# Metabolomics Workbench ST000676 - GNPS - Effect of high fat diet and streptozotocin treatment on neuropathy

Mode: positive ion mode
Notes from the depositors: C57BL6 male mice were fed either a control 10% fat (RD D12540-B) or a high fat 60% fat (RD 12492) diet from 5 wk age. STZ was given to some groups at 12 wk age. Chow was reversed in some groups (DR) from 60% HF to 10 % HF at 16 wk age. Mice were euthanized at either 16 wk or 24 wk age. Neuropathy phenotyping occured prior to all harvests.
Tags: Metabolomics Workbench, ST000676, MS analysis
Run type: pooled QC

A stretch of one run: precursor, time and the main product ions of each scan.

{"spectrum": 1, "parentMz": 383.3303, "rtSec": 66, "MZ": [81.077,88.113,133.066,147.082,157.098,159.120,187.125,231.100,233.121,249.107,265.147,278.939,301.142,347.011,348.256,365.271,383.332], "RelativeIntensity": [17,14,93,17,34,17,20,58,48,32,12,13,380,27,14,26,1000]}

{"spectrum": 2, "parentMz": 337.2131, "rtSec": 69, "MZ": [59.063,119.083,133.064,159.118,187.111,216.947,279.085,279.102,337.212], "RelativeIntensity": [518,18,134,34,98,19,25,29,1000]}

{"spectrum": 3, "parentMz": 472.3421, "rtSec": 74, "MZ": [119.086,187.097,263.135,279.124,377.338,391.356,395.350,397.214,399.260,401.343,419.350,427.211,455.241,455.366,472.344], "RelativeIntensity": [312,35,60,34,42,112,71,45,32,68,126,45,1000,177,548]}

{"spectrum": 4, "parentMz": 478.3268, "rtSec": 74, "MZ": [337.271,419.181,434.259,460.281,478.321], "RelativeIntensity": [879,37,60,29,1000]}

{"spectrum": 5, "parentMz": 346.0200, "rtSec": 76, "MZ": [72.086,98.984,115.125,168.043,172.987,174.992,176.991,180.005,194.023,196.045,214.053,240.034,242.011,252.996,258.036,284.020,285.990,302.035,311.265,329.003,329.084,346.022], "RelativeIntensity": [24,79,47,29,38,62,46,31,42,35,100,31,55,55,37,164,38,177,40,210,50,1000]}

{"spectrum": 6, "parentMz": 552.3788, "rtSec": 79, "MZ": [104.106,184.074,367.293,476.318,494.326,499.370,517.389,535.258,535.410,552.375], "RelativeIntensity": [51,125,33,74,1000,34,33,60,46,239]}

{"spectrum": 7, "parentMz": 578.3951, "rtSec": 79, "MZ": [184.073,502.326,520.339,578.392], "RelativeIntensity": [116,61,1000,167]}

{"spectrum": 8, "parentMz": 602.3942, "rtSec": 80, "MZ": [184.071,526.326,544.339,602.385], "RelativeIntensity": [100,47,1000,189]}

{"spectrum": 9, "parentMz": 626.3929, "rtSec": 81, "MZ": [184.075,503.182,507.230,544.334,550.343,558.291,566.308,568.340,573.458,591.482,609.477,626.387], "RelativeIntensity": [81,34,41,32,55,35,59,1000,53,38,35,202]}

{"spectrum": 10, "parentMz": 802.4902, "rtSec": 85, "MZ": [483.249,484.254,518.327,520.340,542.323,543.326,566.320,802.488], "RelativeIntensity": [226,83,30,46,1000,469,55,718]}

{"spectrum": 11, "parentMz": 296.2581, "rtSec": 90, "MZ": [149.023,205.085,279.159,296.260], "RelativeIntensity": [1000,158,198,54]}

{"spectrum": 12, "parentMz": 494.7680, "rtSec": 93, "MZ": [104.105,147.017,181.097,184.070,184.078,229.001,435.164,458.363,459.376,476.322,476.378,477.214,477.319], "RelativeIntensity": [425,50,56,307,226,158,695,178,357,182,1000,136,91]}

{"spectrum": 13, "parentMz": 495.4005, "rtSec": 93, "MZ": [104.106,165.034,183.038,184.072,229.001,230.004,313.266,319.282,327.203,333.290,335.255,436.165,441.358,441.373,441.395,459.366,459.389,477.245,477.393,478.230,478.329,495.406], "RelativeIntensity": [169,83,192,1000,230,59,91,92,233,71,118,215,319,135,108,83,525,169,892,113,742,675]}

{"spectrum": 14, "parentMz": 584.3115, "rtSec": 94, "MZ": [104.107,184.070,184.082,421.235,443.266,459.255,479.345,496.340,497.348,518.326,524.296,524.329,525.235,531.433,549.455,567.467,584.309], "RelativeIntensity": [28,16,8,29,6,7,10,45,135,9,9,7,121,9,20,12,1000]}

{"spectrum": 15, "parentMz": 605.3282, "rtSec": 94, "MZ": [59.062,104.106,184.077,546.349,546.374,547.358,603.465,605.320], "RelativeIntensity": [44,43,74,105,65,1000,43,979]}

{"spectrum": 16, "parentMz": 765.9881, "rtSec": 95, "MZ": [459.249,518.324,519.322,765.988], "RelativeIntensity": [181,1000,42,289]}

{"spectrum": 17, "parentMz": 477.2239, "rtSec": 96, "MZ": [117.010,147.023,159.024,165.031,183.040,229.004,379.104,432.215,435.169,477.220], "RelativeIntensity": [60,57,42,91,176,398,145,95,1000,391]}

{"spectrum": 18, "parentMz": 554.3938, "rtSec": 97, "MZ": [184.073,478.330,496.341,554.395], "RelativeIntensity": [123,75,1000,143]}

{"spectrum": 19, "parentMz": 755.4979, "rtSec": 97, "MZ": [104.108,184.073,459.248,460.261,478.326,479.330,496.339,497.343,518.321,519.325,599.430,755.497], "RelativeIntensity": [62,66,164,49,74,42,768,312,1000,412,42,644]}

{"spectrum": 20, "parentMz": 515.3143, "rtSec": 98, "MZ": [86.099,104.107,162.945,184.073,240.100,281.248,296.054,313.275,316.946,329.211,419.182,419.259,431.190,475.213,476.770,478.264,478.329,485.776,496.346,498.403,513.672,515.315], "RelativeIntensity": [8,77,12,10,16,6,7,35,6,7,9,10,37,14,9,18,124,46,10,8,11,1000]}

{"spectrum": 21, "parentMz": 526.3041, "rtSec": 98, "MZ": [86.097,104.107,203.004,262.084,294.906,327.208,385.279,419.199,459.232,459.254,465.248,467.244,475.230,478.245,483.250,491.380,496.773,509.406,509.423,518.319,519.309,526.306], "RelativeIntensity": [21,123,41,79,20,41,41,78,24,193,41,62,123,17,50,25,34,125,133,427,17,1000]}

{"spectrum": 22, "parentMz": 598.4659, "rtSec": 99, "MZ": [59.064,104.111,166.939,184.074,435.183,469.122,478.329,478.346,482.251,495.765,496.345,496.375,497.343,498.351,525.195,538.272,545.416,562.469,581.246,581.268,581.443,596.435], "RelativeIntensity": [46,190,58,348,62,108,109,65,87,89,690,67,1000,200,222,162,70,47,536,72,144,73]}

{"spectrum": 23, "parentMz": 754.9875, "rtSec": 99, "MZ": [104.108,184.072,459.250,478.337,496.340,497.345,518.323,754.990], "RelativeIntensity": [45,58,157,56,799,47,1000,489]}

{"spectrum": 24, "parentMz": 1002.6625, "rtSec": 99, "MZ": [496.341,518.323,534.304,991.676,992.683,999.460,1002.661], "RelativeIntensity": [79,50,15,359,23,13,1000]}

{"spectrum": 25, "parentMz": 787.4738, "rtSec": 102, "MZ": [104.104,184.072,460.258,475.218,485.258,496.326,496.350,518.314,518.339,519.309,519.335,534.297,534.320,535.271,535.300,544.327,544.344,545.347,560.314,561.317,769.477,787.481], "RelativeIntensity": [74,166,48,182,33,50,83,292,59,63,68,502,275,34,283,156,95,87,360,106,36,1000]}

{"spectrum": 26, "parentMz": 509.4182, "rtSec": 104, "MZ": [59.061,104.106,184.072,185.075,208.176,229.000,230.005,277.222,435.168,436.169,436.190,451.173,468.169,473.422,474.365,491.325,491.344,491.398,492.238,492.287,498.331,509.419], "RelativeIntensity": [58,51,125,39,22,150,83,32,84,219,99,36,74,29,46,83,34,37,247,65,30,1000]}

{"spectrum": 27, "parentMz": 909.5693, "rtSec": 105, "MZ": [104.108,475.215,496.344,497.340,518.330,519.350,520.328,534.290,534.312,535.299,545.351,631.221,781.948,782.487,814.218,892.498], "RelativeIntensity": [62,80,136,82,1000,250,139,268,324,148,85,123,34,171,139,73]}

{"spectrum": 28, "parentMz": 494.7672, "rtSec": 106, "MZ": [88.110,88.116,104.110,184.084,283.168,431.174,440.357,459.343,476.400,478.359], "RelativeIntensity": [517,1000,230,102,378,156,472,643,982,492]}

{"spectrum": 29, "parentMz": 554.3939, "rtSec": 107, "MZ": [184.074,478.331,496.342,554.394], "RelativeIntensity": [106,61,1000,158]}

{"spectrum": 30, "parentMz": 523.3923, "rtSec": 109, "MZ": [86.097,104.108,105.111,125.000,184.074,185.077,340.294,505.350,521.697], "RelativeIntensity": [37,226,65,55,1000,300,54,637,56]}

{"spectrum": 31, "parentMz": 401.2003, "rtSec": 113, "MZ": [59.064,85.027,189.165,240.233,281.180,319.194,319.214,341.099,341.187,383.292,401.195], "RelativeIntensity": [21,18,11,36,90,65,14,21,193,15,1000]}

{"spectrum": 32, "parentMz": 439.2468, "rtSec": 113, "MZ": [133.066,135.080,159.118,207.102,263.132,305.176,319.195,320.195,379.221,439.246], "RelativeIntensity": [32,71,36,43,78,39,1000,38,226,715]}

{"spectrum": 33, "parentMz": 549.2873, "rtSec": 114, "MZ": [59.063,119.086,120.091,133.064,184.074,185.073,229.008,263.128,264.139,307.111,325.130,397.210,398.207,412.171,435.167,437.196,490.240,531.260,531.289,531.381,532.280,549.293], "RelativeIntensity": [63,25,13,8,41,10,7,11,9,10,6,8,9,9,10,35,28,11,7,14,123,1000]}

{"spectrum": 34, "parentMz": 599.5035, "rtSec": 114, "MZ": [59.063,319.196,470.229,526.287,599.496], "RelativeIntensity": [60,1000,47,41,419]}

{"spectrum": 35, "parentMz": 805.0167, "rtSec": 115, "MZ": [104.110,485.269,502.334,510.340,518.339,523.335,523.359,532.313,532.333,544.328,544.352,544.389,774.941,786.518,786.974], "RelativeIntensity": [96,174,72,67,68,68,51,34,68,1000,853,86,83,104,42]}

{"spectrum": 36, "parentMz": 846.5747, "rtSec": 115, "MZ": [415.214,463.223,485.267,531.268,544.342,566.318,661.615,829.352], "RelativeIntensity": [62,303,235,40,1000,122,89,55]}

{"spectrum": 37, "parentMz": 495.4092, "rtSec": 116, "MZ": [121.102,147.119,193.168,229.004,231.169,317.240,335.265,359.291,375.358,393.375,417.369,417.389,423.349,431.395,435.169,435.185,441.371,441.389,459.387,477.266,477.390,495.407], "RelativeIntensity": [33,43,44,48,42,53,61,52,38,154,60,64,32,49,99,45,239,57,316,52,671,1000]}

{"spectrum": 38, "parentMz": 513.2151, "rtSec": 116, "MZ": [457.152,513.210], "RelativeIntensity": [1000,505]}

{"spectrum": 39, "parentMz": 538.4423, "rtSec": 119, "MZ": [184.075,437.175,467.382,480.345,485.261,485.400,503.408,521.414,532.342], "RelativeIntensity": [33,58,61,1000,35,41,182,209,99]}

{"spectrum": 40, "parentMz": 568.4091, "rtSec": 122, "MZ": [184.074,492.346,510.356,568.404], "RelativeIntensity": [102,67,1000,180]}

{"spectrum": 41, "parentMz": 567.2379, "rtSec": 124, "MZ": [59.062,213.049,447.271,507.226,507.269,509.355,509.390,510.349,526.229,526.267,532.460,567.235], "RelativeIntensity": [107,39,10,14,21,14,50,29,36,15,29,1000]}

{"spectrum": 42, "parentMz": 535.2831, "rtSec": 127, "MZ": [104.107,120.087,244.998,277.218,295.222,321.024,377.092,378.098,433.154,434.157,475.260,476.225,476.273,479.209,490.215,490.229,535.283], "RelativeIntensity": [22,22,36,24,25,29,70,99,196,703,24,26,113,33,28,30,1000]}

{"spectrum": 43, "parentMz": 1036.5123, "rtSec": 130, "MZ": [119.086,397.199,411.182,531.276,548.302,1036.516], "RelativeIntensity": [30,72,34,1000,517,497]}

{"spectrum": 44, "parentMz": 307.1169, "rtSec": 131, "MZ": [133.065,135.082,147.109,153.086,191.181,209.149,230.149,235.206,290.283,307.115], "RelativeIntensity": [417,20,41,84,175,98,77,52,86,1000]}

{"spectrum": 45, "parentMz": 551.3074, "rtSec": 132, "MZ": [119.085,120.089,264.129,265.132,295.193,399.208,400.210,533.286,534.283,551.312], "RelativeIntensity": [130,85,31,30,43,34,43,68,1000,313]}

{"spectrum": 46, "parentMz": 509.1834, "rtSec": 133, "MZ": [104.109,105.111,117.011,184.072,185.074,223.052,251.049,271.205,279.118,321.029,323.029,335.192,379.093,380.101,397.058,423.104,435.160,436.175,453.125,491.222,492.226,507.566], "RelativeIntensity": [554,176,138,523,181,248,140,128,441,611,139,122,325,543,293,228,231,251,1000,123,414,175]}

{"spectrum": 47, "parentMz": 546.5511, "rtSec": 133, "MZ": [146.981,341.305,487.279], "RelativeIntensity": [207,338,1000]}

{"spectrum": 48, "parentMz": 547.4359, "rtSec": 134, "MZ": [59.063,146.982,341.303,342.308,487.285,488.284,529.429,531.274,547.437], "RelativeIntensity": [258,175,86,260,143,1000,52,107,99]}

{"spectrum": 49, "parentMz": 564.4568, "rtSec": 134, "MZ": [133.066,279.235,339.250,340.257,379.288,397.309,413.190,415.312,433.331,443.232,447.348,463.315,493.410,504.257,505.251,506.347,506.366,511.408,529.424,547.277,547.323,547.435], "RelativeIntensity": [42,63,105,66,44,216,52,137,351,48,72,65,163,47,335,47,130,107,678,151,53,1000]}

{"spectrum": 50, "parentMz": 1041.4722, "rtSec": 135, "MZ": [510.352,511.358,546.358,553.256,1011.591,1041.471], "RelativeIntensity": [204,177,50,1000,33,760]}

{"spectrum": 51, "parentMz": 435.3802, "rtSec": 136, "MZ": [59.062,103.086,117.008,165.035,183.044,229.005,279.215,377.188,377.203,377.220,377.258,379.103,379.118,394.182,399.325,417.333], "RelativeIntensity": [1000,67,107,64,156,466,106,160,469,112,128,248,161,98,198,371]}

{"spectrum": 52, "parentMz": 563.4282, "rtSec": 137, "MZ": [162.954,283.187,339.248,442.213,453.180,503.234,503.268,504.256,545.425,561.546,563.427], "RelativeIntensity": [37,45,45,13,11,14,40,302,16,25,1000]}

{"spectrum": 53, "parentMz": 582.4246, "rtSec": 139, "MZ": [184.073,506.358,524.373,582.427], "RelativeIntensity": [256,32,1000,213]}

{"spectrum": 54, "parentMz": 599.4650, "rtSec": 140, "MZ": [59.063,111.089,301.209,321.267,343.186,470.247,517.328,531.259,539.325,539.360,539.423,558.324,558.452,563.468,581.432,581.453,581.485,581.531,599.470], "RelativeIntensity": [12,9,9,14,5,8,5,13,16,9,8,6,6,7,7,37,9,5,1000]}

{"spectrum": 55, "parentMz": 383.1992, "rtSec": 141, "MZ": [83.051,104.989,119.085,135.023,147.077,147.119,159.017,195.037,211.051,267.111,283.154,301.142,301.209,323.172,323.199,327.133,327.147,365.319,365.344,365.364,383.199], "RelativeIntensity": [23,8,59,12,13,13,10,15,18,10,15,120,55,15,8,19,7,10,6,6,1000]}

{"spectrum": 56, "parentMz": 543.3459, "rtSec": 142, "MZ": [59.062,89.058,104.107,240.104,319.234,327.191,328.195,329.200,329.212,330.210,341.299,341.319,483.211,484.264,503.244,506.363,506.397,508.426,513.799,526.351,526.435,543.344], "RelativeIntensity": [48,20,37,34,15,29,28,44,46,45,15,23,16,40,16,68,22,29,23,13,13,1000]}

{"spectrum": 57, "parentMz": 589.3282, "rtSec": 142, "MZ": [59.062,311.256,531.269,587.454,589.329], "RelativeIntensity": [102,50,10,5,1000]}

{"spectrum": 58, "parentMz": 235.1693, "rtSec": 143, "MZ": [57.070,57.079,179.108,205.093,205.106,216.953,218.119,220.126,235.168], "RelativeIntensity": [18,13,133,13,56,6,58,139,1000]}

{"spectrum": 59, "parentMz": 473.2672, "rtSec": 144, "MZ": [59.063,301.158,355.217,413.255,417.154,455.331,456.327,473.266], "RelativeIntensity": [152,6,11,10,8,5,8,1000]}

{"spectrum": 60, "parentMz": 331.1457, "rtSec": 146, "MZ": [91.056,98.984,147.085,149.025,150.024,205.101,206.112,219.115,220.124,221.096,223.152,225.066,235.147,236.119,237.163,251.142,281.110,299.119,313.134,314.145,331.146], "RelativeIntensity": [64,45,32,44,42,140,32,37,832,41,38,60,862,74,77,58,53,27,44,104,1000]}

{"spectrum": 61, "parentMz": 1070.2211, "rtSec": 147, "MZ": [487.279,488.279,546.353,547.357,1070.219], "RelativeIntensity": [324,38,1000,264,973]}

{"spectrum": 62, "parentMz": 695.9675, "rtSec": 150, "MZ": [104.108,262.084,546.359,554.338,554.842,562.322,580.544,605.190,695.967], "RelativeIntensity": [96,34,47,541,1000,43,78,69,431]}

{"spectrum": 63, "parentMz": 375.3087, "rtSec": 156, "MZ": [315.230,339.299,357.303,375.311], "RelativeIntensity": [173,33,1000,283]}
